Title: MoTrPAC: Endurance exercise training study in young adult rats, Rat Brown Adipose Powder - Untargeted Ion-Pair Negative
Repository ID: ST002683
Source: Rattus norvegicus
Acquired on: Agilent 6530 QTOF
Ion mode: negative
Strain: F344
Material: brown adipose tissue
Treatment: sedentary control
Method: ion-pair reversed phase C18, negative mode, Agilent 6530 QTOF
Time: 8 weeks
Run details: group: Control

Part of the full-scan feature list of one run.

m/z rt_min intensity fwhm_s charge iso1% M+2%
125.800 8.53 2.2e3 4 - - -
61.538 8.53 2.1e3 6 - - -
62.175 8.53 2.1e3 5 - - -
91.700 8.53 2.0e3 5 - - -
459.196 8.55 5.9e3 5 - - -
1059.158 8.55 5.6e3 6 2 100 -
61.697 8.55 4.8e3 7 - - -
885.625 8.55 4.7e3 7 1 29 -
96.970 8.55 4.7e3 8 - - -
124.246 8.55 4.4e3 4 - - -
1056.190 8.55 4.2e3 5 1 45 -
59.803 8.55 4.0e3 5 - - -
63.455 8.55 3.9e3 8 - - -
1140.109 8.55 3.7e3 8 1 57 -
663.135 8.55 3.6e3 6 - - -
146.083 8.55 3.3e3 5 - - -
666.109 8.55 3.0e3 6 - - -
63.294 8.55 2.8e3 7 - - -
609.129 8.55 2.4e3 6 - - -
91.796 8.55 2.3e3 7 - - -
91.888 8.55 2.2e3 5 - - -
63.374 8.55 2.1e3 6 - - -
103.611 8.55 2.1e3 7 - - -
61.273 8.55 2.0e3 5 - - -
1062.666 8.57 9.1e3 8 - - -
300.107 8.57 8.3e3 6 1 16 -
1073.154 8.57 5.3e3 8 - - -
443.986 8.57 4.5e3 9 - - -
1081.140 8.57 3.5e3 9 2 71 -
889.134 8.57 3.3e3 8 - - -
316.074 8.57 3.2e3 7 - - -
1097.103 8.57 2.6e3 9 1 99 51
672.125 8.57 2.6e3 7 - - -
88.041 8.57 2.3e3 6 - - -
102.303 8.57 2.3e3 5 - - -
376.093 8.57 2.2e3 7 - - -
1084.650 8.57 2.2e3 8 - - -
956.193 8.57 2.1e3 6 - - -
1017.158 8.57 2.1e3 8 - - -
274.023 8.57 2.1e3 6 - - -
737.083 8.58 3.4e3 11 1 44 -
899.624 8.58 3.0e3 8 2 68 -
815.027 8.58 2.6e3 13 - - -
1162.088 8.58 2.4e3 11 - - -
672.166 8.58 2.3e3 5 - - -
438.127 8.60 1.1e4 6 1 22 -
722.194 8.60 7.9e3 5 1 29 -
510.062 8.60 6.5e3 13 1 29 -
1163.104 8.60 4.5e3 12 1 42 -
813.072 8.60 3.9e3 12 1 39 -
375.132 8.60 3.8e3 5 - - -
731.078 8.60 3.6e3 11 1 40 -
1100.117 8.60 3.2e3 12 1 42 -
453.016 8.60 2.6e3 12 - - -
463.994 8.60 2.2e3 9 - - -
513.036 8.62 6.7e3 13 - - -
1169.122 8.62 4.9e3 8 1 46 -
526.028 8.62 3.8e3 15 - - -
816.044 8.62 3.7e3 8 1 31 -
529.004 8.62 3.0e3 17 - - -
255.090 8.62 2.6e3 6 - - -
532.045 8.62 2.4e3 12 - - -
116.929 8.62 2.2e3 18 - - -
516.011 8.63 9.0e3 17 - - -
450.041 8.63 5.3e3 14 - - -
619.233 8.63 4.9e3 4 - - -
885.057 8.63 4.3e3 9 1 39 -
407.043 8.63 4.0e3 5 - - -
879.038 8.63 2.7e3 9 1 43 -
678.158 8.65 6.5e3 6 1 25 -
391.116 8.65 5.1e3 6 - - -
331.095 8.65 4.2e3 5 - - -
1011.310 8.65 3.2e3 8 1 41 -
1025.219 8.65 2.7e3 6 - - -
600.989 8.67 3.7e3 23 - - -
970.033 8.67 2.3e3 9 1 25 -
763.135 8.67 2.0e3 6 - - -
855.225 8.68 9.7e3 7 1 37 10
143.991 8.68 2.6e3 24 - - -
685.966 8.72 3.0e3 20 - - -
594.972 8.72 2.3e3 20 - - -
130.945 8.73 3.6e3 29 - - -
383.984 8.75 2.3e3 17 - - -
381.010 8.75 2.2e3 24 - - -
217.003 8.77 5.1e3 24 1 14 -
299.006 8.77 3.8e3 16 - - -
330.061 8.78 3.4e3 6 - - -
222.952 8.78 2.2e3 12 - - -
124.984 8.85 3.2e3 17 - - -
476.093 8.87 5.0e3 7 1 32 -
225.927 8.87 4.3e3 19 - - -
243.901 8.87 2.0e3 11 - - -
161.914 8.88 4.3e3 24 - - -
219.978 8.90 3.1e3 24 - - -
301.981 8.90 2.0e3 18 - - -
280.159 8.93 2.6e3 20 - - -
141.017 8.93 2.3e3 27 - - -
326.193 8.95 2.0e3 14 - - -
328.045 8.98 1.1e4 5 - - -
675.110 8.98 2.5e3 3 - - -
243.899 8.98 2.1e3 22 - - -
982.015 9.02 2.6e3 3 - - -
980.190 9.03 5.8e3 11 1 49 27
940.201 9.03 3.7e3 4 1 59 -
651.095 9.03 2.9e3 12 - - -
1101.742 9.03 2.0e3 9 - - -
844.360 9.05 3.2e3 9 1 48 -
917.221 9.05 2.8e3 6 2 80 -
928.212 9.05 2.2e3 5 2 102 -
652.173 9.07 2.3e3 6 - - -
482.102 9.07 2.3e3 6 - - -
306.077 9.07 2.2e3 7 - - -
1090.753 9.07 2.2e3 6 2 96 -
667.065 9.08 6.5e3 9 1 33 55
731.100 9.08 2.4e3 11 1 32 -
671.077 9.08 2.1e3 12 - - -
733.052 9.10 2.4e3 12 - - -
1194.786 9.12 5.5e3 4 2 99 -
650.098 9.12 4.3e3 11 - - -
773.198 9.12 2.6e3 5 1 34 -
683.108 9.12 2.3e3 7 - - -
677.092 9.12 2.1e3 10 - - -
1188.255 9.13 6.0e3 5 1 50 35
1029.221 9.13 4.2e3 5 1 43 34
576.105 9.15 8.8e3 7 1 25 12
485.102 9.15 5.9e3 6 1 28 -
950.216 9.15 2.3e3 4 1 67 43
417.070 9.15 2.1e3 8 - - -
391.020 9.17 3.5e3 5 - - -
740.085 9.17 3.5e3 8 - - -
734.068 9.17 2.8e3 13 1 34 -
1038.023 9.17 2.5e3 7 1 32 -
625.162 9.17 2.4e3 7 1 28 -
762.069 9.17 2.3e3 7 - - -
598.087 9.17 2.2e3 6 - - -
641.154 9.17 2.1e3 6 - - -
756.052 9.17 2.1e3 7 1 37 -
117.020 9.18 1.1e4 8 1 10 -
279.010 9.18 5.1e3 6 - - -
397.037 9.18 4.3e3 6 - - -
272.994 9.18 3.9e3 6 - - -
214.987 9.18 2.1e3 8 - - -
342.006 9.20 2.8e3 8 - - -
338.066 9.22 4.8e3 7 1 15 -
354.063 9.22 3.1e3 5 - - -
201.997 9.22 2.7e3 9 - - -
223.979 9.22 2.4e3 7 - - -
304.061 9.23 7.9e3 6 1 26 -
217.962 9.23 2.1e3 9 - - -
564.064 9.25 9.0e3 6 - - -
844.162 9.25 6.2e3 6 1 31 -
536.070 9.25 6.0e3 6 1 37 -
718.148 9.25 5.8e3 6 1 38 -
421.063 9.25 4.9e3 4 - - -
557.092 9.25 4.0e3 5 - - -
1033.210 9.25 3.0e3 4 1 41 -
1055.197 9.25 2.9e3 6 - - -
210.029 9.25 2.8e3 6 - - -
866.144 9.25 2.5e3 6 1 29 -
78.960 9.27 3.6e3 7 - - -
443.046 9.27 2.8e3 5 - - -
421.029 9.28 3.2e3 6 - - -
846.158 9.30 6.2e3 5 1 41 -
824.178 9.30 5.1e3 5 1 26 -
641.155 9.30 2.8e3 6 1 33 -
798.066 9.30 2.2e3 5 - - -
635.123 9.32 1.1e4 5 1 21 -
720.100 9.32 5.5e3 5 1 20 -
714.085 9.32 4.1e3 4 1 34 -
805.077 9.32 3.7e3 5 1 27 -
960.204 9.32 3.4e3 5 1 40 -
322.045 9.32 3.4e3 6 - - -
650.030 9.32 2.9e3 12 - - -
982.184 9.32 2.5e3 5 1 45 -
225.927 9.32 2.3e3 9 - - -
799.064 9.32 2.3e3 4 1 34 -
783.096 9.33 6.5e3 5 1 27 -
711.108 9.33 2.2e3 6 1 31 -
626.051 9.35 9.1e3 5 1 22 -
689.047 9.35 8.6e3 5 1 24 -
711.032 9.35 5.2e3 4 1 22 -
1170.123 9.37 9.2e3 4 - - -
1153.083 9.37 7.5e3 5 1 27 13
672.007 9.37 6.5e3 6 1 26 -
1192.104 9.37 6.1e3 4 1 45 -
1179.195 9.37 5.6e3 5 1 44 20
622.069 9.37 5.2e3 5 1 27 -
665.099 9.37 3.4e3 5 - - -
756.985 9.37 2.6e3 5 - - -
1175.066 9.37 2.2e3 5 - - -
665.990 9.37 2.2e3 6 - - -
1177.196 9.37 2.0e3 6 1 57 -
1131.101 9.38 1.1e4 5 1 29 15
133.014 9.38 2.1e3 8 - - -
704.042 9.42 6.4e3 6 - - -
706.001 9.42 5.1e3 7 - - -
710.059 9.42 3.9e3 8 1 33 -
839.290 9.42 2.3e3 7 - - -
707.017 9.43 9.0e3 8 1 26 13
798.012 9.43 6.5e3 9 1 28 -
644.031 9.43 4.1e3 7 1 21 -
1010.078 9.43 4.1e3 5 1 24 -
726.030 9.43 3.6e3 7 - - -
942.589 9.43 3.0e3 5 1 45 -
791.996 9.43 3.0e3 8 - - -
953.137 9.45 4.8e3 8 1 45 14
975.118 9.45 3.6e3 8 1 45 21
729.004 9.45 2.2e3 9 1 35 -
993.115 9.47 1.1e4 4 1 33 19
1015.098 9.47 8.2e3 4 1 34 18
1142.118 9.47 6.9e3 5 1 48 17
1164.103 9.47 4.6e3 5 1 40 22
924.265 9.47 2.3e3 9 1 40 -
408.015 9.48 5.0e3 4 - - -
1037.079 9.48 4.0e3 5 - - -
524.114 9.48 3.6e3 6 1 32 -
620.014 9.48 2.6e3 6 1 32 -
882.989 9.48 2.6e3 11 - - -
557.019 9.48 2.1e3 5 - - -
174.041 9.50 5.8e3 5 - - -
782.144 9.50 4.8e3 8 1 37 -
259.019 9.50 4.0e3 6 - - -
130.945 9.50 2.6e3 12 - - -
663.088 9.52 3.2e3 7 1 44 -
720.106 9.52 2.5e3 5 1 29 -
112.986 9.52 2.1e3 6 - - -
698.123 9.53 9.4e3 6 1 26 7
354.044 9.53 4.9e3 9 - - -
272.089 9.53 4.3e3 6 1 16 -
676.090 9.53 2.2e3 8 1 34 -
128.018 9.55 2.6e3 5 - - -
219.977 9.55 2.6e3 12 - - -
673.053 9.57 6.5e3 7 1 31 -
695.033 9.57 3.7e3 6 1 23 -
161.914 9.57 3.4e3 10 - - -
610.057 9.57 3.2e3 6 1 34 -
225.926 9.57 2.8e3 10 - - -
489.074 9.58 4.7e3 6 - - -
703.064 9.60 3.9e3 6 1 22 -
640.068 9.60 3.7e3 6 - - -
143.991 9.60 2.1e3 11 - - -
725.045 9.60 2.1e3 5 - - -
771.172 9.62 2.7e3 5 - - -
217.003 9.63 3.8e3 16 - - -
876.256 9.63 2.3e3 7 - - -
392.113 9.63 2.1e3 6 - - -
750.001 9.65 7.5e3 7 1 21 -
659.008 9.65 4.0e3 7 1 31 -
834.977 9.65 3.6e3 7 1 23 -
743.984 9.65 2.8e3 7 - - -
919.957 9.65 2.7e3 7 - - -
404.148 9.65 2.5e3 8 1 24 -
1177.153 9.65 2.1e3 5 1 44 -
1183.081 9.66 6.3e3 5 1 40 -
905.126 9.66 3.7e3 6 - - -
1177.064 9.66 3.1e3 5 - - -
1155.086 9.66 3.0e3 5 1 46 -
566.124 9.66 2.8e3 6 - - -
662.050 9.66 2.6e3 6 1 30 -
656.033 9.66 2.3e3 6 - - -
1170.215 9.66 2.2e3 7 1 67 34
576.075 9.66 2.2e3 6 - - -
810.050 9.68 8.0e3 5 1 28 -
382.101 9.68 6.6e3 5 1 17 -
687.050 9.68 4.4e3 6 1 24 18
207.015 9.68 4.4e3 6 - - -
704.109 9.68 2.6e3 11 1 27 -
228.997 9.68 2.4e3 6 - - -
832.032 9.70 4.1e3 4 - - -
135.030 9.70 4.1e3 6 - - -
1023.071 9.70 3.5e3 5 - - -
1001.088 9.71 6.1e3 5 1 31 -
242.047 9.71 2.7e3 5 - - -
160.044 9.73 6.5e3 5 1 21 -
962.068 9.73 3.9e3 5 1 41 -
115.004 9.73 3.5e3 5 - - -
678.096 9.73 3.0e3 6 1 35 -
526.995 9.73 2.2e3 6 - - -
487.974 9.75 3.8e3 7 - - -
245.022 9.75 3.3e3 5 - - -
504.078 9.75 2.7e3 5 - - -
712.139 9.75 2.4e3 6 - - -
424.978 9.75 2.3e3 5 - - -
509.956 9.75 2.0e3 5 - - -
59.015 9.76 6.7e3 8 - - -
137.038 9.78 4.5e3 5 - - -
849.027 9.78 3.6e3 4 1 33 -
363.161 9.78 3.6e3 5 - - -
649.074 9.78 3.3e3 6 - - -
369.277 9.78 3.3e3 9 1 35 -
764.051 9.80 1.1e4 4 1 37 -
195.993 9.80 6.1e3 4 - - -
124.008 9.80 5.3e3 4 - - -
381.987 9.80 2.5e3 3 - - -
119.036 9.80 2.0e3 10 - - -
455.058 9.81 4.6e3 5 1 12 -
692.031 9.81 3.2e3 5 - - -
940.002 9.81 2.2e3 3 - - -
670.049 9.83 3.8e3 4 - - -
709.111 9.83 2.4e3 6 1 43 -
444.025 9.83 2.0e3 8 - - -
194.929 9.85 1.1e4 6 - - -
1001.983 9.85 3.8e3 4 1 37 -
904.017 9.86 6.4e3 5 1 29 -
760.069 9.86 3.8e3 5 1 24 -
800.033 9.86 2.2e3 6 1 37 -
1023.968 9.86 2.2e3 5 - - -
925.997 9.86 2.0e3 4 - - -
806.049 9.88 8.1e3 5 1 33 10
749.094 9.88 3.6e3 6 1 20 -
768.102 9.88 3.6e3 6 1 30 -
1011.181 9.88 3.2e3 7 1 47 -
424.125 9.88 2.4e3 6 - - -
678.096 9.88 2.1e3 6 - - -
771.078 9.90 1.1e4 7 1 23 -
662.102 9.90 9.0e3 6 1 26 -
1004.111 9.90 6.1e3 5 1 29 13
540.054 9.90 5.9e3 6 1 24 -
765.062 9.90 5.1e3 7 - - -
725.098 9.90 5.0e3 7 1 25 -
1026.094 9.90 4.3e3 5 - - -
1189.112 9.90 2.3e3 6 - - -
523.989 9.91 6.2e3 6 1 19 -
338.989 9.91 5.6e3 6 - - -
1129.097 9.91 4.5e3 6 1 47 -
545.974 9.91 2.3e3 7 - - -
1169.094 9.91 2.2e3 7 1 41 -
766.019 9.93 5.3e3 4 - - -
1157.090 9.93 4.7e3 4 1 32 -
1089.129 9.93 3.9e3 4 1 48 -
787.999 9.93 3.2e3 5 1 37 -
280.159 9.93 2.5e3 41 1 32 -
897.015 9.95 8.7e3 5 1 32 11
1021.091 9.95 5.8e3 5 1 39 -
657.058 9.95 5.4e3 6 1 30 -
918.996 9.95 4.1e3 5 1 33 -
969.099 9.95 4.0e3 5 1 29 -
594.062 9.95 3.7e3 6 1 25 -
441.042 9.95 3.0e3 5 - - -
530.007 9.95 3.0e3 7 - - -
1043.072 9.95 2.4e3 6 1 36 -
891.006 9.95 2.3e3 5 - - -
991.078 9.95 2.3e3 5 - - -
980.933 9.95 2.0e3 5 - - -
627.048 9.95 2.0e3 6 - - -
532.981 9.96 1.1e4 7 1 18 -
617.959 9.96 4.8e3 7 - - -
526.965 9.96 3.0e3 8 - - -
773.085 9.96 2.3e3 8 1 30 -
376.119 9.98 5.6e3 6 - - -
702.937 9.98 2.8e3 5 - - -
553.901 9.98 2.6e3 5 - - -
609.129 10.01 5.6e3 12 1 28 -
640.030 10.01 3.1e3 5 1 31 -
673.969 10.01 2.5e3 7 - - -
298.070 10.03 5.3e3 5 1 17 -
405.074 10.03 4.7e3 5 - - -
351.122 10.03 2.9e3 5 - - -
275.998 10.03 2.7e3 6 - - -
674.084 10.03 2.3e3 7 - - -
405.028 10.03 2.0e3 5 - - -
191.020 10.05 7.8e3 9 1 10 -
827.128 10.05 3.9e3 6 1 44 -
876.162 10.05 2.6e3 4 - - -
1111.168 10.06 6.8e3 7 1 38 29
790.037 10.06 4.8e3 6 1 27 48
788.036 10.06 3.2e3 6 1 72 -
700.105 10.06 3.1e3 6 1 41 -
1133.150 10.06 2.8e3 8 1 47 -
782.111 10.06 2.3e3 7 - - -
910.103 10.06 2.2e3 5 - - -
604.105 10.06 2.1e3 6 - - -
389.079 10.08 5.1e3 6 1 16 -
763.099 10.08 3.7e3 7 1 39 -
769.116 10.08 3.7e3 7 1 27 20
785.080 10.08 2.8e3 6 - - -
760.124 10.08 2.6e3 6 1 28 -
787.041 10.08 2.1e3 5 - - -
791.098 10.10 5.4e3 7 1 41 19
876.077 10.10 3.0e3 6 1 32 26
720.143 10.10 3.0e3 9 1 39 -
1156.270 10.10 2.2e3 5 1 67 43
938.194 10.11 8.4e3 7 1 52 -
960.176 10.11 2.7e3 6 1 48 29
1178.253 10.11 2.3e3 5 1 50 -
605.136 10.13 7.8e3 6 1 30 15
515.089 10.13 3.7e3 5 - - -
457.604 10.13 3.2e3 7 2 54 -
371.105 10.13 3.1e3 6 - - -
443.125 10.13 2.9e3 5 - - -
803.838 10.13 2.7e3 9 1 29 -
700.174 10.15 3.4e3 7 1 29 -
668.149 10.15 2.4e3 8 1 41 -
399.100 10.20 1.0e4 6 1 18 7
644.147 10.20 8.6e3 6 1 32 22
964.230 10.20 5.1e3 5 1 38 -
540.074 10.21 4.4e3 6 - - -
141.017 10.23 3.1e3 20 - - -
666.130 10.23 2.4e3 7 - - -
431.034 10.23 2.0e3 19 - - -
